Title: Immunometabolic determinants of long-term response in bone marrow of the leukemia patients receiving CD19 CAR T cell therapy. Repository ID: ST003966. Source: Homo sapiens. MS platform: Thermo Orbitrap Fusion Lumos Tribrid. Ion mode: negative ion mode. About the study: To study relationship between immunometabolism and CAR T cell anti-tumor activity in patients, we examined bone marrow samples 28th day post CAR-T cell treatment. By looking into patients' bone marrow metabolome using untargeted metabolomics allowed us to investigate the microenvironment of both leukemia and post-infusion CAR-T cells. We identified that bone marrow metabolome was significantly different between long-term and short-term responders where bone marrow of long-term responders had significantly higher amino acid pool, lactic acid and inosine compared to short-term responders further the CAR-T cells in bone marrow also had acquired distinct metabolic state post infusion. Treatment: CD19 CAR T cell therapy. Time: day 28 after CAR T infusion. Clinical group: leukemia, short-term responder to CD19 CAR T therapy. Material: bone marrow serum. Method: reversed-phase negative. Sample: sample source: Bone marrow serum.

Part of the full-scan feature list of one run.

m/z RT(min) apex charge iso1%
591.010 12.92 7.6e5 - -
244.985 12.92 7.5e5 - -
621.000 12.92 7.5e5 - -
667.023 12.92 7.3e5 - -
311.169 12.92 7.2e5 - -
192.989 12.92 7.1e5 - -
530.990 12.92 7.1e5 - -
697.012 12.92 7.0e5 - -
574.996 12.92 6.9e5 - -
316.948 12.92 6.8e5 - -
588.994 12.92 6.8e5 - -
609.000 12.92 6.8e5 - -
450.984 12.92 6.7e5 - -
699.030 12.92 6.6e5 - -
412.987 12.92 6.5e5 - -
709.033 12.92 6.2e5 - -
368.980 12.92 6.2e5 - -
705.022 12.92 6.0e5 - -
566.990 12.92 5.9e5 - -
551.016 12.92 5.9e5 - -
564.993 12.92 5.5e5 - -
584.999 12.92 5.3e5 - -
637.035 12.92 5.3e5 - -
621.039 12.92 5.2e5 - -
576.993 12.92 5.2e5 - -
655.002 12.92 5.1e5 - -
476.980 12.92 5.1e5 - -
759.030 12.92 4.7e5 - -
233.004 12.92 4.6e5 - -
238.995 12.92 4.4e5 - -
206.988 12.92 4.4e5 - -
236.979 12.92 4.0e5 - -
248.960 12.93 1.0e6 - -
508.986 12.93 9.6e5 - -
506.990 12.93 9.5e5 - -
421.227 12.93 7.9e5 - -
695.017 12.93 7.6e5 - -
498.984 12.93 7.4e5 - -
675.010 12.93 7.0e5 - -
162.982 12.93 6.9e5 - -
683.033 12.93 6.7e5 - -
721.032 12.93 6.6e5 - -
494.991 12.93 6.5e5 - -
520.986 12.93 6.4e5 - -
655.024 12.93 6.2e5 - -
295.001 12.93 5.0e5 - -
326.188 12.93 4.9e5 - -
384.935 12.93 4.8e5 - -
894.548 12.94 5.8e5 - -
608.319 12.94 5.6e5 - -
478.830 12.96 1.1e6 - -
477.833 12.96 9.2e5 - -
626.762 12.96 9.0e5 - -
261.914 12.96 8.8e5 - -
260.916 12.96 8.6e5 - -
625.764 12.96 6.6e5 - -
330.831 12.96 5.1e5 - -
136.895 12.96 4.3e5 - -
113.926 12.96 3.7e5 - -
410.843 12.97 1.2e6 - -
409.845 12.97 1.0e6 - -
556.778 12.97 1.0e6 - -
390.842 12.97 8.2e5 - -
950.491 12.97 5.6e5 - -
411.841 12.97 4.2e5 - -
774.692 12.97 2.9e5 - -
776.689 12.97 2.7e5 - -
358.848 12.97 2.3e5 - -
296.870 12.98 1.3e6 - -
331.829 12.98 1.1e6 - -
706.705 12.98 1.0e6 - -
707.703 12.98 1.0e6 - -
483.776 12.98 8.9e5 - -
708.701 12.98 7.7e5 - -
333.825 12.98 7.6e5 - -
705.707 12.98 7.5e5 - -
252.860 12.98 5.3e5 - -
854.636 12.98 4.6e5 - -
206.874 12.98 4.3e5 - -
208.870 12.98 4.2e5 - -
784.651 12.98 4.0e5 - -
150.916 12.98 3.9e5 - -
679.707 12.98 3.7e5 - -
196.922 12.98 3.5e5 - -
710.698 12.98 3.4e5 - -
680.705 12.98 3.3e5 - -
106.927 12.98 2.7e5 - -
346.850 12.99 8.2e5 - -
150.934 12.99 8.1e5 - -
557.776 12.99 7.2e5 - -
250.864 12.99 6.0e5 - -
853.638 12.99 3.2e5 - -
630.686 12.99 2.9e5 - -
850.610 12.99 2.8e5 - -
348.847 12.99 2.6e5 - -
678.710 12.99 2.5e5 - -
744.621 12.99 2.5e5 - -
829.634 12.99 2.4e5 - -
300.862 12.99 2.4e5 - -
628.689 12.99 2.3e5 - -
936.575 13.00 8.2e5 - -
935.577 13.00 8.0e5 - -
861.576 13.00 6.5e5 - -
855.634 13.00 5.8e5 1 86
480.758 13.00 5.1e5 - -
788.146 13.00 4.8e5 1 76
863.109 13.00 4.3e5 2 88
714.180 13.00 3.4e5 - -
866.567 13.00 3.4e5 1 59
849.111 13.00 3.4e5 2 90
861.616 13.00 3.3e5 2 105
747.614 13.00 3.1e5 - -
629.687 13.00 3.1e5 - -
974.491 13.00 3.0e5 - -
937.073 13.00 2.8e5 - -
860.578 13.00 2.7e5 - -
713.183 13.00 2.6e5 2 87
612.718 13.00 2.5e5 - -
1085.502 13.00 2.3e5 1 94
367.782 13.00 2.0e5 - -
937.573 13.01 9.7e5 1 70
568.710 13.01 6.5e5 1 47
481.756 13.01 4.9e5 - -
934.578 13.01 4.3e5 - -
632.705 13.01 4.2e5 - -
635.699 13.01 2.6e5 - -
859.626 13.01 2.5e5 - -
781.633 13.01 2.4e5 - -
700.183 13.01 2.4e5 2 128
461.794 13.01 2.1e5 - -
936.076 13.01 2.0e5 - -
299.863 13.02 1.3e6 - -
712.648 13.02 9.3e5 - -
251.862 13.02 9.2e5 - -
862.574 13.02 8.9e5 1 84
563.718 13.02 8.3e5 - -
347.850 13.02 6.2e5 - -
711.649 13.02 3.9e5 - -
482.754 13.02 3.8e5 - -
342.831 13.02 3.6e5 - -
238.078 13.02 3.5e5 - -
315.858 13.02 3.4e5 - -
782.631 13.02 3.1e5 1 69
715.179 13.02 2.6e5 - -
1012.038 13.02 2.6e5 - -
923.076 13.02 2.2e5 2 105
463.789 13.02 2.0e5 - -
827.638 13.02 2.0e5 - -
699.184 13.02 2.0e5 - -
146.937 13.03 6.2e5 - -
759.651 13.03 3.6e5 1 67
746.616 13.03 3.6e5 - -
745.618 13.03 3.5e5 - -
848.113 13.03 2.9e5 - -
301.861 13.03 2.2e5 - -
1100.421 13.03 2.0e5 1 74
190.927 13.04 7.5e5 - -
105.947 13.04 4.6e5 - -
605.766 13.04 4.0e5 1 63
207.872 13.04 3.8e5 - -
417.784 13.04 3.3e5 - -
486.790 13.04 3.2e5 - -
748.612 13.04 2.5e5 - -
462.791 13.04 2.2e5 - -
762.645 13.04 2.2e5 - -
570.708 13.04 2.1e5 - -
455.838 13.05 6.4e5 - -
313.863 13.05 5.8e5 - -
487.787 13.05 5.7e5 - -
484.774 13.05 5.6e5 - -
633.703 13.05 5.4e5 - -
634.701 13.05 4.6e5 - -
253.858 13.05 3.5e5 - -
416.786 13.05 2.9e5 - -
134.937 13.05 2.3e5 - -
603.770 13.05 2.2e5 - -
295.866 13.05 2.2e5 - -
217.924 13.05 1.9e5 - -
314.861 13.06 1.3e6 - -
485.771 13.06 1.1e6 1 27
456.837 13.06 7.5e5 - -
119.926 13.06 7.1e5 - -
951.491 13.06 6.1e5 1 77
306.909 13.06 5.9e5 - -
457.836 13.06 4.8e5 1 38
495.760 13.06 4.6e5 - -
254.876 13.06 4.2e5 - -
604.768 13.06 4.0e5 - -
270.870 13.06 3.6e5 - -
454.841 13.06 3.0e5 - -
494.762 13.06 2.9e5 - -
263.917 13.06 2.7e5 - -
1088.045 13.06 2.1e5 - -
158.979 13.07 8.1e5 - -
394.834 13.07 8.0e5 - -
348.828 13.07 3.5e5 - -
975.491 13.07 3.5e5 1 78
308.907 13.07 3.5e5 - -
395.832 13.07 3.1e5 - -
183.898 13.07 2.6e5 - -
